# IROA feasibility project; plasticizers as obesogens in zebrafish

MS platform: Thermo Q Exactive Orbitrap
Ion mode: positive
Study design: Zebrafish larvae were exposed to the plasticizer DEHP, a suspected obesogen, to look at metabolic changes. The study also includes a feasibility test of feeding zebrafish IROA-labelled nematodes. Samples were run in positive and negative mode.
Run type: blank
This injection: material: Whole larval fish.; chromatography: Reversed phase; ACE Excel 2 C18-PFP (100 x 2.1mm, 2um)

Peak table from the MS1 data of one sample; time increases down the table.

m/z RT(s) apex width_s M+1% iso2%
319.136 447 4.1e4 2 - -
158.117 448 3.9e4 2 - -
74.060 448 1.3e5 45 - -
98.014 448 9.3e4 95 - -
154.990 449 8.8e4 88 - -
97.065 449 3.9e4 4 - -
90.521 450 8.1e4 3 - -
90.549 450 1.0e5 23 - -
152.947 450 5.3e4 130 - -
299.146 450 4.3e4 2 - -
172.133 450 1.3e5 2 12 -
90.505 451 8.8e4 4 - -
102.009 451 3.9e4 4 - -
170.081 451 1.2e5 2 - -
83.536 451 9.7e4 14 - -
288.166 451 6.4e4 2 - -
197.078 451 2.3e5 2 8 -
99.044 451 9.7e4 2 - -
157.086 451 6.7e4 3 - -
90.507 451 6.1e4 4 - -
246.144 452 5.9e4 2 - -
180.101 452 5.7e4 3 - -
125.059 452 7.6e4 3 - -
239.125 452 5.5e4 2 - -
344.226 452 3.2e5 2 15 -
349.183 452 1.1e5 2 16 -
327.200 452 9.5e4 2 19 -
159.065 452 8.3e4 2 - -
171.065 453 9.6e4 2 - -
191.030 453 4.5e4 2 - -
138.122 453 1.2e5 2 - -
228.133 453 2.8e5 2 - -
89.507 453 2.0e5 35 - -
220.116 453 1.5e5 2 11 -
83.037 453 7.2e4 7 - -
150.120 453 7.0e4 9 - -
313.162 453 5.7e4 2 - -
102.006 453 4.8e4 3 - -
216.134 453 3.7e4 2 - -
142.164 454 5.3e4 2 - -
194.175 454 1.3e5 10 - -
151.086 454 7.2e4 2 - -
116.107 454 5.9e4 3 - -
135.062 454 3.7e4 9 - -
90.507 454 6.4e4 2 - -
156.102 454 4.2e4 2 - -
215.125 455 9.3e4 5 - -
103.032 455 6.6e4 39 - -
243.182 455 5.9e4 4 - -
166.144 455 8.9e4 9 - -
90.507 455 6.3e4 2 - -
117.091 455 1.1e5 9 - -
187.126 455 6.5e4 417 - -
73.532 455 6.3e4 43 - -
230.150 455 4.9e4 2 - -
131.106 456 1.3e5 9 - -
217.116 456 4.2e4 2 - -
73.065 456 1.3e5 10 - -
123.554 456 8.0e4 9 - -
154.052 456 6.9e4 2 - -
187.097 456 5.0e4 3 - -
209.078 457 2.3e5 2 9 -
204.122 457 1.1e5 2 - -
109.065 457 5.5e4 2 - -
225.052 457 4.2e4 2 - -
232.153 457 3.9e4 2 - -
171.065 457 5.3e4 2 - -
90.550 457 8.2e4 3 - -
218.984 457 5.3e4 82 - -
102.063 457 4.1e4 3 - -
272.159 458 1.9e5 2 - -
264.141 458 1.6e5 2 19 -
195.099 458 9.3e4 2 - -
121.076 458 4.1e4 2 - -
257.147 458 4.9e4 1 - -
156.966 458 7.3e4 148 - -
225.109 458 5.6e4 2 - -
195.993 458 5.1e4 102 - -
99.505 458 4.5e4 2 - -
313.163 459 1.6e5 2 - -
75.029 459 6.5e4 1 - -
105.042 459 3.7e4 3 - -
76.030 459 1.4e5 1 - -
90.507 459 6.0e4 2 - -
84.057 459 5.9e4 2 - -
117.066 459 4.4e4 2 - -
119.071 459 2.3e5 2 - -
75.030 459 1.5e5 1 - -
164.561 459 1.3e5 1 - -
260.098 459 1.2e5 2 - -
144.048 459 8.4e4 2 - -
189.076 459 7.0e4 2 - -
363.161 459 6.1e4 1 - -
173.079 459 4.5e4 2 - -
134.093 459 3.1e5 2 - -
300.086 459 3.1e5 3 - -
148.057 459 2.2e5 2 - -
200.104 459 1.3e5 2 - -
229.091 459 9.2e4 2 - -
358.204 459 7.2e4 2 - -
252.078 459 7.0e4 2 - -
209.198 459 7.0e4 2 - -
154.114 459 3.6e5 2 - -
246.073 459 2.8e5 2 - -
76.030 459 2.7e5 1 - -
153.054 459 2.5e5 2 15 -
108.536 459 2.4e5 3 - -
415.224 459 2.3e5 1 41 -
163.095 459 2.3e5 2 - -
89.507 459 1.9e5 2 - -
292.067 459 1.9e5 2 - -
117.057 459 1.9e5 2 - -
430.258 459 1.7e5 1 - -
146.091 459 1.6e5 1 - -
124.083 459 1.6e5 2 - -
211.117 459 1.5e5 2 - -
224.111 459 1.2e5 2 - -
453.242 459 1.2e5 2 - -
445.222 459 1.1e5 2 - -
113.035 459 1.1e5 3 - -
168.121 459 1.0e5 2 - -
422.237 459 9.7e4 1 - -
235.106 459 9.7e4 1 - -
91.542 459 8.9e4 1 - -
461.189 459 6.9e4 1 - -
173.030 459 6.7e4 96 - -
125.083 460 3.6e5 2 - -
153.106 460 2.5e5 2 - -
232.129 460 2.3e5 2 - -
147.099 460 2.0e5 2 - -
227.129 460 1.6e5 2 - -
119.089 460 1.2e5 3 - -
268.127 460 9.8e4 2 - -
138.091 460 9.4e4 2 - -
248.123 460 9.1e4 2 - -
152.098 460 8.6e4 1 - -
469.206 460 8.4e4 2 - -
154.087 460 7.9e4 1 - -
193.143 460 7.5e4 5 - -
185.121 460 7.1e4 1 - -
98.515 460 3.7e4 1 - -
197.101 460 1.7e5 2 - -
181.097 460 1.6e5 2 - -
168.571 460 1.6e5 2 - -
145.554 460 6.2e4 2 - -
84.064 460 3.1e5 3 - -
89.507 460 2.3e5 2 - -
168.093 460 1.1e5 2 - -
79.520 460 9.4e4 3 - -
90.507 460 7.2e4 1 - -
81.014 460 7.4e4 1 - -
99.557 460 5.0e4 3 - -
111.541 461 2.6e5 3 - -
97.029 461 7.2e4 1 - -
119.013 461 6.2e4 108 - -
225.109 461 5.9e4 1 - -
285.130 461 3.7e4 1 - -
74.060 461 1.8e5 14 - -
299.146 461 6.6e4 1 - -
197.078 461 4.1e4 3 - -
108.517 461 6.4e4 4 - -
257.147 461 5.2e4 1 - -
177.957 461 5.1e4 27 - -
99.506 461 4.6e4 3 - -
156.042 461 2.9e5 27 7 -
281.135 462 9.0e4 2 18 -
83.037 462 7.7e4 6 - -
124.076 463 2.7e5 2 7 -
388.252 463 2.4e5 2 18 -
197.115 463 8.8e4 2 - -
371.226 463 6.4e4 2 16 -
195.099 463 4.6e4 7 - -
272.159 463 2.3e5 2 - -
264.141 463 1.6e5 2 20 -
139.111 463 1.4e5 2 8 -
393.207 463 6.9e4 2 20 -
330.176 463 5.4e4 2 - -
215.125 463 1.2e5 2 - -
83.537 463 7.2e4 2 - -
329.156 464 1.0e5 3 12 -
228.133 464 1.1e5 2 - -
299.163 464 6.2e4 2 - -
220.116 464 6.0e4 2 - -
190.073 464 4.2e4 2 - -
119.001 464 6.4e4 26 - -
146.154 465 5.7e4 2 - -
239.088 465 4.5e4 2 - -
111.117 465 3.6e5 2 8 -
89.507 465 2.1e5 12 - -
82.022 465 1.5e5 20 - -
281.135 465 7.4e4 2 - -
114.497 465 3.7e4 11 - -
91.528 465 3.9e4 27 - -
179.068 466 9.3e4 2 - -
157.086 466 8.9e4 3 - -
82.022 466 1.5e5 4 - -
145.086 466 1.1e5 2 - -
97.065 466 6.8e4 3 - -
174.112 466 5.1e4 2 - -
127.075 466 1.3e5 2 8 -
83.037 466 7.1e4 2 - -
243.182 467 1.6e5 5 32 -
90.503 467 1.0e5 6 - -
99.014 467 1.0e5 14 - -
102.006 467 5.5e4 9 - -
88.076 467 1.2e5 61 - -
127.047 467 4.6e4 2 - -
91.524 467 1.2e5 23 - -
253.140 467 1.0e5 2 - -
195.968 467 4.4e4 26 - -
90.550 468 8.4e4 5 - -
239.125 468 3.8e4 4 - -
232.116 469 2.0e5 2 17 -
204.138 469 4.6e4 2 - -
165.112 469 3.8e4 3 - -
249.120 469 3.8e4 2 - -
257.141 469 2.1e5 2 - -
83.536 469 9.5e4 9 - -
228.133 469 3.7e4 2 - -
83.037 470 8.0e4 7 - -
402.232 470 4.4e4 2 - -
224.127 470 4.2e4 3 - -
74.060 470 1.7e5 8 6 -
127.075 471 1.2e5 3 - -
153.091 471 8.4e4 3 - -
193.083 471 5.6e4 3 - -
70.514 471 4.7e4 8 - -
73.532 471 6.5e4 12 - -
82.022 471 1.8e5 6 - -
125.060 471 8.6e4 5 - -
253.127 471 7.0e4 2 26 -
129.536 471 4.8e4 2 - -
432.280 472 1.8e5 2 23 -
143.070 472 9.3e4 2 - -
141.044 472 7.2e4 2 - -
437.236 472 4.3e4 2 - -
415.251 472 3.9e4 2 - -
227.127 472 1.3e5 2 - -
267.120 472 2.8e5 2 15 -
297.129 472 8.9e4 3 13 -
204.122 472 3.1e5 2 11 -
155.154 472 1.8e5 4 - -
187.097 472 7.9e4 3 - -
225.052 472 7.8e4 2 - -
73.532 472 6.9e4 5 - -
154.052 472 5.9e4 2 - -
109.065 472 5.1e4 3 - -
283.094 472 4.8e4 2 - -
142.544 473 3.8e4 2 - -
232.153 473 9.7e4 3 18 -
144.992 473 6.6e4 27 - -
208.132 473 5.2e4 3 - -
201.124 473 5.0e4 2 - -
102.062 473 4.9e4 9 - -
341.157 474 8.3e4 2 18 -
148.048 474 3.6e4 2 - -
159.557 474 1.8e5 2 15 -
281.136 474 1.1e5 2 19 -
183.101 474 8.8e4 7 14 -
90.505 474 8.5e4 4 - -
102.008 474 4.2e4 2 - -
221.170 474 4.1e4 6 - -
100.029 474 1.9e5 279 - -
197.100 474 1.4e5 2 - -
99.014 474 1.1e5 15 - -
171.065 474 8.0e4 2 - -
323.085 474 6.0e4 2 - -
108.536 474 5.9e4 3 - -
141.071 474 5.9e4 10 - -
218.984 474 5.1e4 27 - -
157.055 474 5.1e4 2 - -
113.036 474 4.9e4 5 - -
108.518 474 4.8e4 3 - -
183.082 474 4.7e4 2 - -
138.066 474 4.1e4 2 - -
177.568 474 3.9e4 2 - -
99.504 474 3.9e4 3 - -
309.130 474 7.7e4 2 19 -
223.093 474 7.6e4 3 - -
239.125 475 7.9e4 2 - -
211.117 475 4.7e4 2 - -
195.088 475 3.9e4 2 - -
199.987 475 2.5e5 255 - -
215.126 475 6.9e4 2 - -
225.072 475 4.0e4 2 - -
255.943 475 3.9e4 26 - -
206.102 476 5.1e4 2 - -
82.022 476 1.7e5 4 - -
227.130 477 7.5e4 2 - -
292.150 477 7.1e4 2 - -
155.070 477 4.1e4 2 - -
237.109 477 3.9e4 4 - -
141.044 477 3.8e4 2 - -
173.080 477 8.6e4 2 - -
90.506 477 7.9e4 5 - -
102.062 477 5.0e4 3 - -
83.037 477 7.6e4 3 - -
186.112 477 4.1e4 2 - -
90.507 477 6.6e4 3 - -
225.109 478 6.2e4 2 - -
213.109 478 5.6e4 2 - -
220.153 478 4.8e4 2 - -
89.507 478 2.2e5 5 - -
309.130 479 6.1e4 2 - -
283.093 479 4.0e4 2 - -
267.120 479 2.9e5 2 15 -
337.088 479 6.7e4 3 15 -
245.137 479 4.9e4 2 - -
93.024 479 4.6e4 26 - -
102.006 479 5.8e4 3 - -
211.094 480 1.3e5 2 12 -
476.305 480 1.2e5 2 23 -
226.118 480 8.8e4 2 - -
90.506 480 6.9e4 1 - -
83.517 480 6.8e4 21 - -
218.100 480 4.4e4 2 - -
152.947 480 5.8e4 26 - -
251.088 480 5.0e4 2 - -
82.022 480 1.6e5 2 - -
90.506 480 6.1e4 2 - -
106.029 481 3.8e4 26 - -
256.129 481 1.1e5 2 - -
130.509 481 4.7e4 27 - -
72.009 481 3.9e4 13 - -
83.037 481 7.5e4 2 - -
225.072 481 6.1e4 3 - -
248.111 481 5.7e4 2 25 -
97.534 481 5.3e4 26 - -
96.526 481 5.0e4 26 - -
199.094 481 4.7e4 3 - -
271.115 481 1.1e5 2 10 -
267.120 482 2.6e5 2 13 -
227.128 482 1.6e5 2 - -
169.086 482 1.3e5 3 10 -
200.175 482 6.9e4 2 - -
102.008 482 5.5e4 2 - -
143.070 482 5.5e4 3 - -
262.165 482 5.3e4 2 - -
283.093 482 4.2e4 2 - -
149.023 482 3.5e5 3 9 -
177.100 482 2.1e5 2 10 -
167.033 482 1.2e5 3 - -
90.503 482 1.1e5 4 - -
86.060 482 5.1e4 2 - -
128.107 482 9.1e4 3 - -
144.020 482 8.8e4 3 - -
228.133 482 4.9e4 2 - -
99.044 483 1.6e5 2 8 -
82.022 483 1.6e5 2 - -
229.146 483 1.2e5 2 18 -
240.133 483 8.6e4 2 - -
216.133 483 7.6e4 2 - -
70.514 483 5.4e4 14 - -
208.116 483 4.3e4 2 - -
157.086 483 1.3e5 2 9 -
239.088 483 1.2e5 2 12 -
182.107 483 6.5e4 4 33 -
220.153 483 4.8e4 2 - -
89.507 484 2.3e5 6 - -
83.517 484 6.5e4 2 - -
297.166 484 3.8e4 2 - -
136.112 484 3.7e4 3 - -
185.080 484 6.2e4 3 - -
114.073 485 2.1e5 78 - -
253.140 485 1.1e5 2 13 -
309.130 485 8.4e4 4 17 -
209.120 485 6.5e4 2 - -
83.037 485 7.8e4 5 - -
83.517 485 7.3e4 3 - -
89.507 486 2.0e5 2 - -
232.122 486 6.3e4 2 29 -
271.114 486 2.1e5 2 14 -
269.135 486 1.6e5 3 11 -
287.088 486 6.1e4 2 - -
253.104 486 7.4e4 2 - -
520.332 487 6.7e4 2 39 -
173.081 487 8.8e4 2 - -
283.116 487 6.0e4 2 - -
108.518 487 5.9e4 2 - -
155.070 487 4.6e4 2 - -
311.109 487 4.0e4 1 - -
329.157 487 3.0e5 3 19 -
147.100 487 2.0e5 2 - -
297.129 487 1.2e5 4 - -
199.115 487 9.7e4 2 - -
90.507 487 8.6e4 6 - -
109.101 487 8.2e4 6 - -
240.133 487 6.6e4 2 - -
195.084 487 6.3e4 2 - -
341.157 487 5.2e4 6 - -
192.099 487 4.9e4 2 - -
209.079 487 4.4e4 3 - -
172.106 487 4.4e4 2 - -
88.525 487 4.3e4 4 - -
186.981 487 4.1e4 17 - -
123.049 487 4.0e4 7 - -
75.030 487 2.3e5 2 - -
174.570 487 1.8e5 2 - -
145.085 487 1.0e5 2 - -
179.566 487 9.1e4 2 - -
